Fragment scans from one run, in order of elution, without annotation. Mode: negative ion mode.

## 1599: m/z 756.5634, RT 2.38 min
756.5543, int 366
744.5439, int 1000
480.3040, int 51
282.2526, int 57
281.2455, int 485
267.2316, int 67
255.2320, int 93

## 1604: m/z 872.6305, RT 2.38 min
799.5939, int 60
798.5850, int 1000
791.5168, int 60
790.5565, int 120
790.5051, int 60
787.5568, int 60
787.5015, int 150
786.5121, int 549
782.5685, int 90
782.4977, int 60
770.5865, int 150
770.5319, int 90
477.2662, int 30
476.2998, int 30
476.2752, int 60
436.2638, int 30
417.2347, int 30
328.2379, int 60
327.2331, int 150
327.2001, int 30
309.2817, int 60
283.2450, int 60
281.2455, int 120
279.2343, int 60
141.0196, int 60
129.0570, int 30
115.0331, int 30
87.0052, int 90

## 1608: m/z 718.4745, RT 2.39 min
699.4904, int 130
698.5134, int 1000
696.3092, int 52
462.2855, int 79
444.2830, int 26
436.2929, int 52
435.2574, int 52
418.2627, int 26
408.2624, int 26
327.2253, int 79
301.2123, int 26
299.2086, int 26
284.2531, int 26
283.2685, int 26
283.2425, int 105
283.2306, int 52
282.2501, int 105
281.2501, int 155
280.2260, int 26
279.2318, int 320
277.2092, int 26
257.2315, int 79
256.2386, int 138
255.2386, int 164
255.2005, int 26
254.2227, int 276
253.2223, int 459
229.2003, int 26

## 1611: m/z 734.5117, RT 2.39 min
734.5054, int 109
723.5108, int 108
722.5134, int 1000
436.2782, int 68
418.2742, int 20
315.2332, int 21
304.2365, int 21
303.2300, int 551
301.2172, int 41

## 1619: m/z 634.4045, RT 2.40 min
634.4089, int 611
480.3191, int 103
378.1726, int 103
283.2779, int 103
255.2431, int 310
171.1010, int 1000

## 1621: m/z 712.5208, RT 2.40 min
712.5279, int 1000
710.5451, int 41
710.5189, int 309
710.4402, int 82
710.2904, int 82
462.2765, int 41
448.2844, int 41
436.2753, int 41
307.2586, int 41
305.2250, int 41
303.2154, int 41
293.2521, int 123
292.2472, int 82
291.2464, int 41
291.2296, int 164
281.2501, int 205
280.2330, int 41
279.2506, int 82
279.2271, int 164
279.2084, int 41
277.2162, int 82
267.2314, int 375
254.2205, int 41
253.2312, int 41
253.2155, int 164
251.2027, int 41
249.1891, int 41

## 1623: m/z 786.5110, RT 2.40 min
786.5117, int 1000
757.5591, int 37
756.5424, int 398
756.4805, int 27
723.5297, int 28
723.5071, int 28
712.4828, int 102
699.4793, int 28
476.2842, int 46
476.2535, int 18
462.2946, int 18
458.2701, int 18
341.2144, int 28
327.2355, int 508
325.2128, int 18
309.2890, int 18
303.2447, int 18
295.2744, int 18
295.2599, int 18
283.2425, int 110
282.2501, int 18
281.2524, int 169
279.2318, int 134
269.2566, int 18
267.2361, int 55
253.2200, int 28
229.1960, int 18
59.0191, int 28

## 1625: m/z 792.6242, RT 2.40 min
789.5174, int 81
788.5228, int 1000
742.5281, int 203
719.5251, int 48
718.5267, int 715
717.5251, int 104
716.5054, int 31
714.5172, int 103
506.3108, int 50
481.3051, int 42
480.3068, int 40
478.2857, int 39
331.2588, int 66
330.2469, int 40
329.2441, int 305
328.2378, int 128
327.2330, int 362
309.2841, int 31
303.2300, int 135
285.2538, int 21
284.2674, int 51
284.2437, int 23
283.2590, int 134
281.2477, int 160
255.2319, int 74
254.2182, int 45
253.2200, int 56
61.9884, int 45

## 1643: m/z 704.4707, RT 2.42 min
687.4568, int 101
687.4421, int 41
673.5027, int 81
673.4626, int 61
672.4893, int 756
451.2282, int 41
436.2867, int 101
419.2458, int 41
417.2314, int 41
283.2517, int 61
269.2403, int 20
267.1945, int 20
257.2313, int 20
255.2340, int 129
254.2248, int 130
253.2132, int 1000
252.1968, int 20
242.2159, int 20
241.2132, int 110
228.2099, int 41
227.2133, int 20
227.2006, int 81
195.0001, int 41
152.9921, int 20
151.0120, int 20
138.9778, int 20
120.9623, int 20
78.9576, int 41

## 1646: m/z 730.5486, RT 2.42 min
730.5384, int 542
717.5284, int 74
716.5200, int 1000
480.3157, int 33
281.2452, int 199
267.2336, int 161
255.2317, int 166
253.2154, int 217
241.2153, int 21
227.2091, int 22

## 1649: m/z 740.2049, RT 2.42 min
738.5013, int 1000
736.4827, int 39
478.2823, int 60
458.2668, int 26
452.2735, int 110
434.2581, int 26
305.2371, int 279
304.2290, int 179
303.2298, int 484
281.2428, int 314
279.2293, int 523
277.2137, int 92
259.2432, int 33
256.2384, int 33
255.2317, int 238
253.2221, int 57
140.0117, int 26

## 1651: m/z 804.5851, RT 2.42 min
791.5396, int 51
790.5319, int 535
744.5430, int 57
731.5338, int 40
730.5422, int 813
717.5058, int 68
716.5238, int 1000
480.2972, int 23
327.2251, int 91
283.2399, int 34
281.2475, int 88
267.2313, int 57
255.2362, int 67
253.2198, int 77

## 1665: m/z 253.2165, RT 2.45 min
253.2134, int 1000
236.0625, int 262
171.1342, int 262
131.0327, int 262
128.0215, int 262
120.9717, int 262
87.0078, int 262
75.0079, int 262
59.0115, int 262
57.9777, int 262
45.0010, int 500

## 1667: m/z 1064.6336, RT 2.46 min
1064.6333, int 1000
1061.2708, int 53
923.5643, int 53
743.5051, int 53
742.5399, int 53
716.5207, int 155
716.4981, int 102
334.0960, int 53
333.0951, int 597
307.0813, int 53
303.2301, int 155
289.1018, int 204
193.0392, int 53
192.0467, int 825
74.0037, int 53

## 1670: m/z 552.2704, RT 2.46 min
552.2625, int 250
478.3166, int 250
478.2950, int 500
327.2280, int 1000
283.2449, int 500
253.2111, int 750
242.0346, int 500
140.0152, int 500
44.9982, int 250

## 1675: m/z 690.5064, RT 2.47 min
690.4966, int 1000
688.5668, int 29
688.4968, int 722
688.3419, int 15
676.4932, int 15
672.4863, int 15
480.3192, int 51
480.2915, int 22
462.2977, int 15
453.2756, int 22
452.2739, int 59
434.2790, int 15
434.2556, int 22
283.2567, int 15
281.2478, int 37
256.2364, int 22
255.2297, int 587
254.2228, int 49
253.2178, int 450
241.2265, int 15
228.2037, int 22
227.2029, int 675
225.1869, int 15
168.0436, int 15

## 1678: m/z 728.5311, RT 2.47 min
728.5276, int 595
715.4943, int 118
714.5023, int 1000
478.2920, int 56
282.2502, int 29
281.2454, int 352
279.2296, int 67
267.2315, int 237
255.2365, int 22
253.2134, int 274

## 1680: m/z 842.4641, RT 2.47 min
768.5438, int 157
741.5179, int 80
740.5234, int 1000
728.5352, int 82
714.5023, int 31
690.4929, int 23
478.2950, int 31
476.2751, int 23
305.2472, int 62
304.2366, int 31
281.2454, int 168
279.2413, int 175

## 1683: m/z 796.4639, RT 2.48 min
796.4581, int 278
794.1043, int 56
778.5328, int 56
778.4897, int 165
746.5620, int 357
745.5526, int 139
744.5439, int 950
738.5098, int 56
715.5132, int 56
714.5025, int 1000
695.4385, int 56
480.3286, int 111
480.3008, int 139
478.2890, int 83
317.2173, int 56
317.2048, int 83
315.1935, int 56
303.2179, int 56
283.2686, int 56
282.2479, int 83
281.2431, int 290
279.2320, int 56
255.2320, int 83
253.2201, int 139
203.1863, int 28
140.0119, int 28
78.9602, int 28
61.9840, int 56

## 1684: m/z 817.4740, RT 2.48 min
796.5691, int 25
744.5477, int 941
743.5397, int 1000
742.5285, int 94
716.5058, int 22
714.4912, int 29
281.2478, int 209
279.2343, int 36
255.2365, int 109
254.2273, int 30
253.2157, int 67
59.0137, int 22

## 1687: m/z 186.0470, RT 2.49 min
114.0256, int 1000

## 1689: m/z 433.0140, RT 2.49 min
156.9436, int 500
137.0763, int 500
134.0611, int 500
132.9003, int 500
129.0538, int 500
116.9079, int 1000

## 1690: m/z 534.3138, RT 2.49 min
534.3217, int 333
281.2502, int 1000
192.0507, int 333

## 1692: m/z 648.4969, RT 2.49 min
648.4875, int 750
606.3875, int 250
255.2365, int 1000
227.1945, int 250
187.0961, int 500
171.1030, int 750

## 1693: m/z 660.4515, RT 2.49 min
660.4542, int 995
648.5090, int 400
648.4839, int 400
648.4446, int 200
648.3980, int 400
648.3587, int 200
281.2408, int 400
253.2179, int 1000
241.2200, int 200
227.2051, int 400
227.1966, int 800
225.1785, int 200
199.1704, int 200
171.1011, int 400
78.9614, int 200

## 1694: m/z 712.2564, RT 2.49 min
662.4670, int 196
660.5011, int 98
660.4542, int 147
660.4325, int 147
606.3563, int 49
462.2888, int 49
458.2643, int 49
452.2651, int 49
450.2443, int 49
305.2473, int 49
281.2478, int 147
280.2331, int 49
279.2296, int 696
277.2140, int 422
267.2270, int 147
267.2063, int 49
255.2343, int 245
253.2134, int 1000
251.2029, int 49
227.2009, int 147
171.0974, int 49
140.0136, int 98

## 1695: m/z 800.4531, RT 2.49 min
742.5553, int 77
726.5645, int 77
726.5304, int 116
718.5157, int 77
716.5208, int 77
712.4944, int 1000
662.4815, int 77
480.3070, int 39
476.2813, int 77
474.2198, int 39
452.2800, int 39
450.2801, int 39
450.2532, int 39
355.2606, int 39
293.2498, int 39
282.2455, int 39
281.2478, int 116
279.2296, int 116
277.2257, int 77
277.2093, int 155
267.2339, int 39
255.2163, int 39
253.2201, int 155
251.2006, int 39
227.1987, int 39
96.9564, int 39
61.9907, int 39
61.9840, int 39

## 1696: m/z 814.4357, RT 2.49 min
814.4389, int 593
801.4863, int 251
801.4664, int 251
800.6234, int 168
800.5557, int 84
800.5399, int 333
800.4802, int 1000
800.4325, int 333
796.5334, int 84
796.4144, int 168
743.5397, int 84
742.5093, int 84
740.5579, int 168
740.5235, int 419
740.4968, int 251
732.4736, int 84
726.5380, int 251
718.5233, int 168
716.5397, int 84
716.5058, int 168
715.4906, int 168
712.4869, int 335
712.4420, int 84
319.2050, int 84
282.2361, int 84
279.2343, int 84
253.2112, int 84
94.9811, int 84

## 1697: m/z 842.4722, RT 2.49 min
824.4827, int 75
815.4939, int 75
814.5191, int 75
814.4991, int 75
814.4229, int 188
801.4704, int 75
800.5040, int 113
782.4152, int 75
769.5103, int 75
768.5439, int 1000
744.5515, int 75
742.5553, int 75
742.5400, int 75
740.5312, int 113
740.4968, int 75
712.4869, int 75
699.4796, int 38
688.4711, int 38
674.4993, int 38
538.2395, int 38
506.3142, int 38
480.3039, int 38
478.2921, int 38
281.2455, int 113
279.2296, int 75
165.0588, int 75
111.0163, int 38
59.0158, int 38

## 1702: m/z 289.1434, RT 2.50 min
192.0488, int 54
171.0626, int 94
158.0581, int 27
128.0549, int 40
74.0061, int 1000
71.9940, int 54
41.9988, int 27

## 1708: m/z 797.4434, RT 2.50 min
745.5604, int 170
737.5327, int 85
737.4831, int 85
736.4913, int 238
716.5135, int 85
715.5171, int 213
713.4626, int 43
712.4908, int 170
699.4835, int 43
687.5499, int 85
686.4965, int 43
663.5056, int 85
663.4658, int 128
662.4636, int 1000
662.4274, int 83
500.2651, int 43
452.2472, int 43
318.2167, int 43
303.2327, int 213
301.2223, int 85
301.2125, int 85
281.2432, int 43
279.2250, int 43
255.2276, int 85
253.2202, int 43
227.2157, int 85
227.1988, int 287
94.9812, int 85

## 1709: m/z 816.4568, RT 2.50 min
816.4493, int 147
757.4707, int 21
743.5436, int 38
742.5363, int 1000
715.4908, int 39
662.4816, int 43
506.3238, int 21
327.2433, int 26
281.2526, int 50
279.2273, int 26
253.2157, int 53

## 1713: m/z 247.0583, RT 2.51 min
147.0446, int 1000
120.0170, int 333
119.0308, int 333
118.0257, int 333
103.0542, int 667
83.0498, int 333
72.9846, int 333
59.0159, int 333

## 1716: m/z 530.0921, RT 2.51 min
530.0916, int 400
487.0810, int 200
486.1047, int 800
486.0923, int 1000
457.0590, int 200
352.0369, int 400
305.2473, int 200
192.0410, int 200

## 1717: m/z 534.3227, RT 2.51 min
486.1140, int 667
480.3009, int 333
309.2842, int 1000
281.2455, int 1000
192.0390, int 333
168.0382, int 333

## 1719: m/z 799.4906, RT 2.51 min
799.4828, int 1000
781.4959, int 28
763.3992, int 28
742.5439, int 28
717.5143, int 243
714.5063, int 91
714.4763, int 43
688.4713, int 14
552.2560, int 14
501.2682, int 14
500.2651, int 14
478.2921, int 43
478.2614, int 14
338.1975, int 14
327.2357, int 43
327.2179, int 28
310.2809, int 14
309.2842, int 43
283.2498, int 14
283.2308, int 14
282.2550, int 43
281.2455, int 84
279.2438, int 14
279.2344, int 28
256.2298, int 14
254.2184, int 14
253.2202, int 90
61.9907, int 28

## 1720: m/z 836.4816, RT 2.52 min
800.4684, int 205
799.6020, int 205
799.5623, int 103
799.5186, int 479
799.4948, int 1000
799.4193, int 154
762.5375, int 103
754.5229, int 51
754.4882, int 51
754.4766, int 103
751.5346, int 51
751.5038, int 51
749.5059, int 51
749.4828, int 103
744.5402, int 51
742.5248, int 51
718.5272, int 103
717.5181, int 337
715.5058, int 51
714.5214, int 51
714.4951, int 103
688.4823, int 51
478.2983, int 51
295.2094, int 51
283.2758, int 51
281.2408, int 51
255.2343, int 103
61.9829, int 51

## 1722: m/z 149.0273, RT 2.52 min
119.0308, int 500
92.0260, int 500
59.0202, int 1000
46.9974, int 500

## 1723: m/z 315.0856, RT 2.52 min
269.1923, int 400
255.2343, int 200
227.0717, int 1000
227.0548, int 200
147.0480, int 200
74.0218, int 400

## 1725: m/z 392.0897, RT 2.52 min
193.0509, int 1000
192.0488, int 1000
192.0351, int 250
172.0564, int 250
165.0570, int 500
159.0649, int 250
147.0515, int 250
117.9570, int 250
74.0049, int 500
61.9874, int 250

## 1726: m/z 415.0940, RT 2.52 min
337.2859, int 24
289.0948, int 47
255.1198, int 24
193.0529, int 47
192.0507, int 1000
172.0472, int 24
171.0552, int 71
74.0098, int 526
71.9952, int 71
59.0126, int 24

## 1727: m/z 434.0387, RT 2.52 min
193.0509, int 47
192.0488, int 1000
171.0571, int 47
158.0581, int 47
117.9128, int 47
116.9049, int 47
74.0085, int 186
61.9885, int 186
41.9997, int 47

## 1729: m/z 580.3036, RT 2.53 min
506.3333, int 1000
281.2550, int 629
224.0708, int 88
192.0410, int 176
128.0088, int 88
74.0049, int 88
59.0115, int 176
44.9982, int 88

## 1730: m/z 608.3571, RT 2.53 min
580.3283, int 200
534.3121, int 600
506.3112, int 1000
305.2424, int 200
281.2455, int 800
270.0714, int 200
143.0728, int 200

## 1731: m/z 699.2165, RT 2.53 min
608.1397, int 193
506.3238, int 385
506.2764, int 193
445.2849, int 193
437.2946, int 193
437.2623, int 385
417.2320, int 193
365.1222, int 193
365.1034, int 193
291.0907, int 193
289.0948, int 193
287.1461, int 771
281.2479, int 1000
280.2332, int 578
279.2461, int 193
279.2367, int 578
255.2253, int 193
254.2162, int 385
253.2314, int 385
253.2112, int 578
250.0551, int 193
192.0468, int 578
169.0963, int 193

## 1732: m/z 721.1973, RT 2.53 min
721.1888, int 577
700.5132, int 144
699.5132, int 1000
699.4797, int 911
698.5065, int 144
580.1422, int 289
463.2985, int 144
436.2638, int 144
417.2291, int 144
389.0710, int 144
389.0489, int 289
387.0863, int 144
365.1060, int 289
355.0647, int 144
302.2108, int 144
301.2125, int 144
289.0900, int 289
288.1280, int 144
287.1437, int 433
281.2455, int 289
280.2332, int 289
279.2274, int 289
255.2298, int 144
254.2184, int 289
253.2135, int 433
250.0551, int 144
192.0526, int 433
169.0945, int 144

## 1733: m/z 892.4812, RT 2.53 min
818.5505, int 500
722.5026, int 500
721.4756, int 500
721.2039, int 750
721.1511, int 250
714.4914, int 250
699.5058, int 1000
389.0793, int 250
387.1029, int 250
287.1437, int 250
254.2229, int 250

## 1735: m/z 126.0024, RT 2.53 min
57.9734, int 333
56.9795, int 1000

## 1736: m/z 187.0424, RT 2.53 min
187.0423, int 155
129.0539, int 31
115.0210, int 1000
71.0126, int 31
42.9991, int 155

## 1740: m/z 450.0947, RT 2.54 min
289.0948, int 41
287.1342, int 124
277.0222, int 82
255.1109, int 41
253.2135, int 124
250.0551, int 41
196.0338, int 41
193.0509, int 82
192.0468, int 1000
171.0552, int 82
169.1018, int 124
149.0673, int 41
149.0587, int 82
141.0647, int 41
117.9540, int 82
116.9231, int 41
74.0085, int 299
61.9896, int 165

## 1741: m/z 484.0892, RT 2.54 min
450.3219, int 77
343.0417, int 77
311.0834, int 77
287.1366, int 77
253.2112, int 77
196.0338, int 77
193.0412, int 77
192.0449, int 308
128.0120, int 1000
127.9421, int 77
117.9616, int 154
116.9261, int 77
85.0037, int 154
74.0061, int 154
42.0006, int 77

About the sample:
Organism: Homo sapiens
Acquired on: ABI Sciex 6600 TripleTOF
Material: Cultured cells
Strain: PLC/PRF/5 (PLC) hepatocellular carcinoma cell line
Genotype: circLARP2 knockout
Run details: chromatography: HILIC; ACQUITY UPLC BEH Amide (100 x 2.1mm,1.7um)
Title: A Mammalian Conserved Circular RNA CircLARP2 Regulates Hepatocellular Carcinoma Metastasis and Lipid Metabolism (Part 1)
